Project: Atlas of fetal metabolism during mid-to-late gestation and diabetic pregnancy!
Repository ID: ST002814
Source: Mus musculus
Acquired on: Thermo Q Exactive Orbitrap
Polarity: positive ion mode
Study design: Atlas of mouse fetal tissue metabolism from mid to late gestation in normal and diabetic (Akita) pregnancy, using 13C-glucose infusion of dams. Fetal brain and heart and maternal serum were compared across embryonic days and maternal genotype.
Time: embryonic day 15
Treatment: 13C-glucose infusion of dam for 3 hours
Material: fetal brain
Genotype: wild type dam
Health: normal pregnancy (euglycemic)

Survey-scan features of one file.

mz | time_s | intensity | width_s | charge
632.8452 | 1095 | 1.3e5 | 31 | 1
716.8271 | 1095 | 1.2e5 | 27 | 1
402.8809 | 1095 | 1.2e5 | 34 | -
548.8632 | 1095 | 1.1e5 | 31 | 1
800.8093 | 1095 | 1.1e5 | 27 | 1
486.8629 | 1095 | 9.6e4 | 34 | 1
464.8811 | 1095 | 8.3e4 | 31 | 1
884.7914 | 1095 | 7.8e4 | 27 | 1
424.8628 | 1095 | 7.6e4 | 31 | -
610.8632 | 1095 | 7.0e4 | 31 | -
654.8270 | 1095 | 6.5e4 | 31 | -
694.8451 | 1095 | 6.3e4 | 31 | -
968.7739 | 1095 | 5.1e4 | 24 | 1
842.8005 | 1095 | 4.8e4 | 20 | -
738.8088 | 1095 | 4.3e4 | 27 | -
590.8540 | 1095 | 4.3e4 | 24 | -
142.0052 | 1095 | 4.2e4 | 62 | -
676.8088 | 1095 | 4.1e4 | 31 | -
621.8543 | 1095 | 4.1e4 | 27 | -
727.8178 | 1095 | 4.1e4 | 24 | -
778.8273 | 1095 | 4.0e4 | 31 | -
822.7911 | 1095 | 3.9e4 | 27 | -
926.7823 | 1095 | 3.7e4 | 24 | -
256.0580 | 1095 | 3.7e4 | 254 | -
128.9919 | 1095 | 3.5e4 | 17 | -
906.7731 | 1095 | 3.5e4 | 24 | 1
811.8001 | 1095 | 3.5e4 | 20 | -
592.8266 | 1095 | 3.4e4 | 31 | -
508.8451 | 1095 | 3.4e4 | 31 | -
769.8091 | 1095 | 3.3e4 | 20 | -
643.8360 | 1095 | 3.3e4 | 24 | -
853.7915 | 1095 | 3.1e4 | 24 | -
789.8185 | 1095 | 3.1e4 | 24 | -
895.7824 | 1095 | 2.8e4 | 24 | -
937.7733 | 1095 | 2.8e4 | 24 | -
698.7909 | 1095 | 2.8e4 | 27 | -
552.8089 | 1095 | 2.8e4 | 31 | -
601.8448 | 1095 | 2.7e4 | 24 | -
696.8182 | 1095 | 2.7e4 | 17 | -
228.9503 | 1095 | 2.6e4 | 68 | -
579.8631 | 1095 | 2.1e4 | 27 | -
128.9574 | 1095 | 1.9e4 | 24 | -
862.8101 | 1095 | 1.9e4 | 27 | -
979.7649 | 1095 | 1.9e4 | 20 | -
212.0326 | 1095 | 1.9e4 | 86 | -
780.7996 | 1095 | 1.8e4 | 24 | -
864.7812 | 1095 | 1.8e4 | 21 | -
358.8914 | 1095 | 1.7e4 | 24 | -
612.8358 | 1095 | 1.6e4 | 24 | -
636.7920 | 1095 | 1.4e4 | 24 | -
405.1980 | 1095 | 1.4e4 | 309 | -
948.7624 | 1095 | 1.3e4 | 17 | -
675.3374 | 1095 | 1.2e4 | 24 | 2
166.9745 | 1095 | 1.2e4 | 86 | -
759.3196 | 1095 | 1.2e4 | 17 | 2
782.7738 | 1095 | 1.2e4 | 34 | -
928.7546 | 1095 | 1.1e4 | 24 | -
917.7643 | 1095 | 1.1e4 | 14 | -
665.8178 | 1095 | 1.1e4 | 17 | -
707.8088 | 1095 | 1.0e4 | 17 | -
844.7704 | 1095 | 1.0e4 | 21 | -
623.8261 | 1095 | 1.0e4 | 17 | -
717.3286 | 1095 | 9.7e3 | 21 | 2
957.7844 | 1095 | 9.7e3 | 17 | -
165.0117 | 1095 | 9.7e3 | 38 | -
633.3466 | 1095 | 9.6e3 | 17 | 2
812.3018 | 1095 | 9.6e3 | 17 | -
854.2922 | 1095 | 9.4e3 | 17 | -
791.7910 | 1095 | 8.9e3 | 14 | -
770.3104 | 1095 | 8.8e3 | 13 | -
804.7535 | 1095 | 8.7e3 | 24 | -
528.8535 | 1095 | 8.6e3 | 17 | -
885.2928 | 1095 | 8.5e3 | 17 | 2
833.7810 | 1095 | 8.3e3 | 17 | -
686.3289 | 1095 | 8.3e3 | 17 | -
537.8726 | 1095 | 8.1e3 | 21 | -
790.3203 | 1095 | 8.0e3 | 13 | -
70.3157 | 1095 | 6.7e3 | 14 | -
658.7716 | 1095 | 6.5e3 | 24 | -
385.1456 | 1095 | 6.4e3 | 21 | -
447.3450 | 1095 | 5.6e3 | 82 | -
969.2736 | 1095 | 5.6e3 | 14 | 2
591.3556 | 1095 | 5.1e3 | 14 | -
358.9170 | 1099 | 1.4e5 | 34 | -
212.9351 | 1099 | 1.0e5 | 20 | -
252.9274 | 1099 | 7.7e4 | 27 | -
140.9711 | 1099 | 6.5e4 | 61 | -
442.8991 | 1099 | 4.4e4 | 34 | -
105.0424 | 1099 | 3.8e4 | 27 | -
208.9379 | 1099 | 3.5e4 | 34 | -
147.9976 | 1099 | 2.6e4 | 27 | -
216.0657 | 1099 | 2.0e4 | 44 | -
530.8287 | 1099 | 1.8e4 | 27 | -
946.7925 | 1099 | 1.8e4 | 24 | -
184.9608 | 1099 | 1.7e4 | 68 | -
143.9844 | 1099 | 1.5e4 | 34 | -
760.7910 | 1099 | 1.5e4 | 27 | -
257.0986 | 1099 | 1.5e4 | 34 | -
104.0084 | 1099 | 9.6e3 | 20 | -
720.7738 | 1099 | 7.5e3 | 24 | -
592.8001 | 1099 | 6.7e3 | 17 | -
136.0754 | 1099 | 5.4e3 | 219 | -
128.9689 | 1102 | 3.9e4 | 20 | -
128.9930 | 1102 | 3.8e4 | 14 | -
128.9152 | 1102 | 3.5e4 | 20 | -
128.9480 | 1102 | 2.3e4 | 21 | -
168.9693 | 1102 | 1.7e4 | 24 | -
861.7779 | 1102 | 1.2e4 | 14 | -
128.9387 | 1106 | 2.3e4 | 24 | -
682.8226 | 1106 | 1.9e4 | 14 | -
724.8142 | 1106 | 1.9e4 | 14 | -
766.8040 | 1106 | 1.8e4 | 14 | -
808.7956 | 1106 | 1.8e4 | 14 | -
671.8315 | 1106 | 1.6e4 | 14 | -
640.8320 | 1106 | 1.5e4 | 14 | -
713.8223 | 1106 | 1.5e4 | 14 | -
850.7866 | 1106 | 1.5e4 | 17 | -
892.7776 | 1106 | 1.5e4 | 17 | -
777.7958 | 1106 | 1.4e4 | 14 | -
934.7693 | 1106 | 1.3e4 | 17 | -
755.8137 | 1106 | 1.2e4 | 14 | -
651.8221 | 1106 | 1.2e4 | 17 | -
735.8042 | 1106 | 1.1e4 | 14 | -
542.8550 | 1109 | 5.2e4 | 17 | -
396.8727 | 1109 | 4.9e4 | 17 | -
356.8543 | 1109 | 3.9e4 | 14 | -
732.8007 | 1109 | 3.7e4 | 10 | -
648.8186 | 1109 | 3.6e4 | 14 | -
564.8371 | 1109 | 3.2e4 | 14 | -
212.0137 | 1109 | 3.1e4 | 62 | -
502.8367 | 1109 | 2.8e4 | 14 | -
418.8549 | 1109 | 2.6e4 | 14 | -
396.8468 | 1109 | 2.4e4 | 14 | -
480.8550 | 1109 | 2.2e4 | 14 | -
710.8184 | 1109 | 1.9e4 | 10 | -
900.7647 | 1109 | 1.8e4 | 14 | -
626.8368 | 1109 | 1.8e4 | 14 | -
462.8184 | 1109 | 1.6e4 | 14 | -
84.9116 | 1109 | 1.5e4 | 27 | -
144.9202 | 1109 | 8.9e3 | 14 | -
118.0525 | 1109 | 7.3e3 | 48 | -
250.8907 | 1113 | 1.8e5 | 17 | -
312.8907 | 1113 | 1.1e5 | 17 | -
290.8830 | 1113 | 7.8e4 | 17 | -
334.8726 | 1113 | 7.4e4 | 17 | -
290.9089 | 1113 | 4.3e4 | 21 | -
228.9090 | 1113 | 4.2e4 | 21 | -
374.8910 | 1113 | 3.1e4 | 17 | -
186.9175 | 1113 | 3.0e4 | 21 | -
144.8809 | 1113 | 1.9e4 | 21 | -
268.9011 | 1113 | 1.8e4 | 17 | -
458.8727 | 1113 | 1.5e4 | 14 | -
224.9117 | 1113 | 1.5e4 | 14 | -
228.0059 | 1113 | 1.0e4 | 41 | -
112.9797 | 1113 | 9.1e3 | 14 | -
266.8646 | 1116 | 1.4e5 | 17 | -
328.8646 | 1116 | 7.6e4 | 17 | -
350.8465 | 1116 | 5.3e4 | 14 | -
306.8569 | 1116 | 4.7e4 | 14 | -
412.8466 | 1116 | 4.0e4 | 14 | -
574.8029 | 1116 | 3.2e4 | 13 | -
212.1734 | 1116 | 2.4e4 | 21 | -
268.8627 | 1116 | 1.9e4 | 13 | -
222.9165 | 1116 | 1.4e4 | 14 | -
308.8807 | 1116 | 1.1e4 | 20 | -
590.7769 | 1120 | 4.5e4 | 17 | -
366.8205 | 1120 | 4.3e4 | 17 | -
322.8310 | 1120 | 4.3e4 | 20 | -
428.8206 | 1120 | 3.9e4 | 20 | -
212.0595 | 1120 | 3.5e4 | 28 | -
612.7586 | 1120 | 2.9e4 | 13 | -
156.9450 | 1120 | 2.4e4 | 38 | -
712.7136 | 1120 | 2.2e4 | 14 | -
272.0319 | 1120 | 1.9e4 | 52 | -
144.9077 | 1120 | 1.9e4 | 24 | -
390.8647 | 1120 | 1.9e4 | 13 | -
490.8209 | 1120 | 1.8e4 | 17 | -
528.7766 | 1120 | 1.6e4 | 24 | -
144.9744 | 1120 | 1.3e4 | 31 | -
284.8751 | 1120 | 1.2e4 | 17 | -
178.9024 | 1120 | 1.1e4 | 34 | -
244.9243 | 1120 | 9.9e3 | 27 | -
198.0965 | 1120 | 6.2e3 | 222 | -
122.9453 | 1123 | 1.6e5 | 38 | -
344.8386 | 1123 | 8.9e4 | 27 | -
306.8828 | 1123 | 5.7e4 | 28 | -
202.8914 | 1123 | 5.5e4 | 31 | -
80.9542 | 1123 | 5.2e4 | 38 | -
244.8828 | 1123 | 4.7e4 | 31 | -
284.8366 | 1123 | 3.7e4 | 31 | -
628.7327 | 1123 | 3.1e4 | 17 | -
160.8779 | 1123 | 2.8e4 | 31 | -
728.6881 | 1123 | 2.4e4 | 17 | -
828.6424 | 1123 | 1.4e4 | 28 | -
592.7745 | 1123 | 1.3e4 | 14 | -
404.7761 | 1123 | 1.3e4 | 31 | -
666.6874 | 1123 | 1.0e4 | 21 | -
676.7041 | 1123 | 1.0e4 | 42 | -
790.6875 | 1123 | 9.6e3 | 21 | -
282.8385 | 1126 | 1.7e5 | 27 | -
